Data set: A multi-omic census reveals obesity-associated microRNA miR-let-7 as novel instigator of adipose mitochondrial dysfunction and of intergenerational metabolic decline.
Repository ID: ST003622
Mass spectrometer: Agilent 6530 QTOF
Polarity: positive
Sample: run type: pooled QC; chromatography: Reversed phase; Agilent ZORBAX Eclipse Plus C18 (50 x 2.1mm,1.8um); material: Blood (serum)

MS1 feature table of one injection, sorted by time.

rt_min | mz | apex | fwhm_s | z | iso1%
4.45 | 91.506 | 8.2e2 | 2 | - | -
4.45 | 205.095 | 7.3e2 | 5 | - | -
4.45 | 84.961 | 6.9e2 | 8 | - | -
4.45 | 389.214 | 2.1e3 | 2 | - | -
4.45 | 277.095 | 1.4e3 | 3 | - | -
4.45 | 781.364 | 7.1e2 | 3 | - | -
4.46 | 497.135 | 3.3e3 | 2 | - | -
4.46 | 117.091 | 2.7e3 | 5 | - | -
4.46 | 430.228 | 2.4e3 | 2 | - | -
4.46 | 328.198 | 2.0e3 | 3 | - | -
4.46 | 435.181 | 1.7e3 | 2 | - | -
4.46 | 171.097 | 1.1e3 | 8 | - | -
4.46 | 110.010 | 1.0e3 | 23 | - | -
4.46 | 151.036 | 8.2e2 | 9 | - | -
4.46 | 210.170 | 4.2e3 | 4 | - | -
4.46 | 59.052 | 2.3e3 | 3 | - | -
4.46 | 519.113 | 1.3e3 | 2 | - | -
4.46 | 102.127 | 1.2e3 | 31 | - | -
4.46 | 149.026 | 1.0e3 | 1 | - | -
4.46 | 175.130 | 9.3e2 | 3 | - | -
4.46 | 302.197 | 8.9e2 | 4 | - | -
4.46 | 154.967 | 8.7e2 | 6 | - | -
4.46 | 116.070 | 8.1e2 | 10 | - | -
4.46 | 460.248 | 7.8e2 | 4 | - | -
4.46 | 90.009 | 7.4e2 | 4 | - | -
4.47 | 298.127 | 2.8e3 | 2 | - | -
4.47 | 231.100 | 2.0e3 | 2 | - | -
4.47 | 204.125 | 8.4e2 | 2 | - | -
4.47 | 131.930 | 7.5e2 | 12 | - | -
4.47 | 130.045 | 7.1e2 | 6 | - | -
4.48 | 400.218 | 4.2e3 | 2 | 1 | 23
4.48 | 405.173 | 3.5e3 | 2 | 1 | 22
4.48 | 116.976 | 1.1e3 | 31 | - | -
4.48 | 167.017 | 1.1e3 | 2 | - | -
4.48 | 115.076 | 1.4e3 | 4 | - | -
4.48 | 60.047 | 1.1e3 | 6 | - | -
4.49 | 245.136 | 3.9e3 | 2 | - | -
4.49 | 413.196 | 3.3e3 | 2 | - | -
4.49 | 240.180 | 3.0e3 | 1 | - | -
4.49 | 757.385 | 2.7e3 | 3 | - | -
4.49 | 883.122 | 2.6e3 | 2 | 3 | 172
4.49 | 757.240 | 2.5e3 | 3 | - | -
4.49 | 757.677 | 1.7e3 | 3 | - | -
4.49 | 473.259 | 1.5e3 | 2 | - | -
4.49 | 757.817 | 1.3e3 | 3 | - | -
4.49 | 882.952 | 9.5e2 | 3 | - | -
4.49 | 757.951 | 8.2e2 | 3 | - | -
4.49 | 410.720 | 4.0e3 | 2 | 2 | 48
4.49 | 883.285 | 3.2e3 | 3 | 3 | 105
4.49 | 757.529 | 2.5e3 | 4 | - | -
4.49 | 757.103 | 1.6e3 | 2 | - | -
4.49 | 511.217 | 1.4e3 | 3 | - | -
4.49 | 103.955 | 7.0e2 | 15 | - | -
4.50 | 354.177 | 9.9e2 | 3 | - | -
4.50 | 258.171 | 8.8e2 | 3 | - | -
4.50 | 202.048 | 7.3e2 | 2 | - | -
4.50 | 114.068 | 3.4e3 | 31 | - | -
4.50 | 303.151 | 1.4e3 | 1 | - | -
4.50 | 1044.431 | 1.1e3 | 2 | 1 | 64
4.50 | 77.039 | 1.0e3 | 2 | - | -
4.50 | 280.167 | 7.4e2 | 3 | - | -
4.51 | 460.273 | 3.6e3 | 2 | - | -
4.51 | 194.141 | 1.3e3 | 5 | - | -
4.51 | 522.718 | 1.2e3 | 2 | - | -
4.51 | 273.130 | 1.1e3 | 2 | - | -
4.51 | 235.053 | 1.1e3 | 2 | - | -
4.51 | 140.068 | 3.0e3 | 12 | - | -
4.51 | 316.214 | 1.5e3 | 2 | - | -
4.51 | 232.154 | 1.3e3 | 1 | - | -
4.51 | 146.979 | 9.3e2 | 3 | - | -
4.51 | 504.275 | 7.2e2 | 3 | - | -
4.52 | 254.137 | 2.4e3 | 2 | - | -
4.52 | 90.007 | 9.6e2 | 3 | - | -
4.53 | 358.244 | 4.1e3 | 2 | - | -
4.53 | 359.241 | 1.0e3 | 1 | - | -
4.53 | 432.732 | 2.7e3 | 2 | 2 | 47
4.53 | 435.210 | 2.0e3 | 2 | 2 | 41
4.53 | 474.255 | 1.7e3 | 2 | - | -
4.53 | 333.192 | 1.0e3 | 3 | - | -
4.53 | 434.201 | 8.9e2 | 3 | - | -
4.54 | 346.188 | 1.3e3 | 2 | - | -
4.54 | 412.212 | 7.6e2 | 3 | - | -
4.54 | 775.384 | 2.2e3 | 2 | 1 | 51
4.54 | 209.109 | 8.6e2 | 2 | - | -
4.55 | 539.267 | 3.7e3 | 2 | 1 | 28
4.55 | 444.244 | 3.2e3 | 2 | - | -
4.55 | 584.275 | 2.7e3 | 2 | 1 | 50
4.55 | 449.201 | 1.8e3 | 2 | - | -
4.55 | 136.050 | 1.5e3 | 8 | - | -
4.55 | 296.167 | 1.1e3 | 2 | - | -
4.55 | 60.046 | 1.0e3 | 3 | - | -
4.55 | 212.120 | 1.0e3 | 2 | - | -
4.55 | 84.960 | 8.4e2 | 5 | - | -
4.55 | 983.732 | 8.0e2 | 2 | - | -
4.55 | 169.120 | 7.7e2 | 4 | - | -
4.55 | 976.995 | 3.4e3 | 2 | 1 | 98
4.55 | 990.721 | 1.1e3 | 2 | - | -
4.55 | 470.803 | 8.5e2 | 2 | - | -
4.56 | 569.316 | 2.8e3 | 2 | - | -
4.56 | 982.985 | 2.6e3 | 3 | 2 | 59
4.56 | 780.893 | 2.3e3 | 2 | 2 | 88
4.56 | 982.741 | 2.3e3 | 3 | 2 | 103
4.56 | 781.877 | 1.4e3 | 3 | - | -
4.56 | 982.493 | 1.3e3 | 3 | 2 | 173
4.56 | 782.006 | 7.7e2 | 3 | - | -
4.56 | 224.042 | 3.3e3 | 1 | - | -
4.56 | 216.139 | 2.9e3 | 2 | - | -
4.56 | 90.508 | 1.4e3 | 5 | - | -
4.56 | 134.027 | 1.3e3 | 2 | - | -
4.56 | 304.082 | 1.2e3 | 3 | - | -
4.56 | 781.523 | 1.0e3 | 2 | - | -
4.56 | 145.045 | 9.5e2 | 4 | - | -
4.56 | 68.994 | 9.3e2 | 10 | - | -
4.56 | 781.710 | 7.1e2 | 4 | - | -
4.57 | 754.191 | 2.9e3 | 2 | - | -
4.57 | 504.301 | 1.8e3 | 3 | - | -
4.57 | 646.884 | 1.3e3 | 2 | - | -
4.57 | 454.744 | 1.3e3 | 2 | 2 | 69
4.57 | 906.215 | 1.2e3 | 3 | - | -
4.57 | 646.735 | 8.2e2 | 2 | - | -
4.58 | 647.026 | 1.6e3 | 1 | - | -
4.58 | 167.012 | 1.4e3 | 6 | - | -
4.58 | 646.868 | 1.2e3 | 2 | - | -
4.58 | 647.157 | 1.0e3 | 2 | - | -
4.58 | 916.004 | 9.0e2 | 2 | - | -
4.58 | 763.508 | 7.8e2 | 2 | - | -
4.58 | 647.301 | 7.5e2 | 2 | - | -
4.58 | 226.098 | 3.5e3 | 2 | - | -
4.58 | 904.831 | 2.7e3 | 3 | - | -
4.58 | 142.122 | 9.0e2 | 2 | - | -
4.58 | 374.230 | 8.0e2 | 2 | - | -
4.58 | 151.034 | 7.2e2 | 7 | - | -
4.59 | 231.124 | 1.5e3 | 2 | - | -
4.59 | 172.954 | 8.7e2 | 2 | - | -
4.59 | 368.169 | 8.2e2 | 2 | - | -
4.59 | 346.186 | 2.5e3 | 2 | - | -
4.59 | 175.035 | 1.2e3 | 2 | - | -
4.59 | 242.068 | 1.0e3 | 3 | - | -
4.59 | 267.046 | 9.7e2 | 3 | - | -
4.59 | 223.990 | 8.2e2 | 2 | - | -
4.59 | 217.111 | 8.1e2 | 2 | - | -
4.60 | 578.338 | 3.7e3 | 2 | 1 | 30
4.60 | 583.292 | 1.9e3 | 2 | 1 | 36
4.60 | 183.100 | 1.2e3 | 4 | - | -
4.60 | 179.993 | 1.1e3 | 5 | - | -
4.60 | 149.985 | 7.4e2 | 4 | - | -
4.60 | 284.207 | 3.7e3 | 2 | - | -
4.60 | 316.987 | 3.3e3 | 2 | - | -
4.60 | 301.019 | 3.1e3 | 2 | - | -
4.60 | 613.338 | 2.7e3 | 2 | - | -
4.60 | 547.107 | 2.6e3 | 2 | - | -
4.60 | 204.124 | 2.4e3 | 3 | - | -
4.60 | 830.426 | 1.9e3 | 2 | 2 | 83
4.60 | 179.512 | 1.3e3 | 2 | - | -
4.60 | 158.998 | 1.2e3 | 3 | - | -
4.60 | 147.075 | 7.9e2 | 7 | - | -
4.60 | 957.445 | 7.8e2 | 2 | - | -
4.61 | 165.091 | 2.9e3 | 2 | - | -
4.61 | 77.039 | 1.6e3 | 2 | - | -
4.61 | 307.032 | 1.5e3 | 3 | - | -
4.61 | 579.052 | 1.3e3 | 2 | - | -
4.61 | 493.226 | 1.3e3 | 2 | - | -
4.61 | 569.096 | 1.2e3 | 1 | - | -
4.61 | 563.073 | 1.1e3 | 1 | - | -
4.61 | 957.634 | 1.1e3 | 2 | - | -
4.61 | 957.841 | 9.9e2 | 3 | - | -
4.61 | 333.030 | 9.7e2 | 2 | - | -
4.61 | 225.112 | 4.3e3 | 2 | - | -
4.61 | 488.268 | 2.3e3 | 2 | - | -
4.61 | 130.008 | 1.5e3 | 12 | - | -
4.61 | 345.155 | 9.3e2 | 2 | - | -
4.62 | 692.366 | 1.3e3 | 2 | 1 | 41
4.62 | 714.345 | 1.3e3 | 2 | - | -
4.62 | 326.159 | 3.2e3 | 2 | - | -
4.62 | 172.098 | 2.9e3 | 2 | - | -
4.62 | 174.113 | 1.6e3 | 2 | - | -
4.62 | 733.896 | 1.3e3 | 3 | 2 | 99
4.62 | 269.168 | 1.3e3 | 2 | - | -
4.62 | 128.107 | 7.9e2 | 2 | - | -
4.63 | 199.098 | 8.7e2 | 3 | - | -
4.64 | 178.123 | 9.2e2 | 7 | - | -
4.64 | 154.970 | 6.9e2 | 12 | - | -
4.64 | 316.211 | 1.8e3 | 3 | - | -
4.64 | 136.052 | 1.3e3 | 4 | - | -
4.64 | 336.166 | 9.0e2 | 3 | - | -
4.64 | 843.410 | 6.9e2 | 2 | - | -
4.65 | 319.142 | 2.3e3 | 2 | - | -
4.65 | 622.366 | 2.0e3 | 3 | 1 | 33
4.65 | 295.118 | 1.6e3 | 2 | - | -
4.65 | 475.323 | 1.5e3 | 2 | - | -
4.65 | 627.321 | 9.7e2 | 2 | - | -
4.65 | 151.037 | 8.2e2 | 4 | - | -
4.66 | 627.972 | 2.8e3 | 2 | 3 | 87
4.66 | 952.445 | 1.3e3 | 2 | 2 | 114
4.66 | 303.178 | 1.1e3 | 2 | - | -
4.66 | 734.373 | 7.0e2 | 3 | - | -
4.66 | 532.296 | 1.3e3 | 2 | - | -
4.66 | 632.347 | 1.2e3 | 2 | - | -
4.66 | 281.197 | 8.9e2 | 3 | - | -
4.67 | 81.071 | 2.1e3 | 3 | - | -
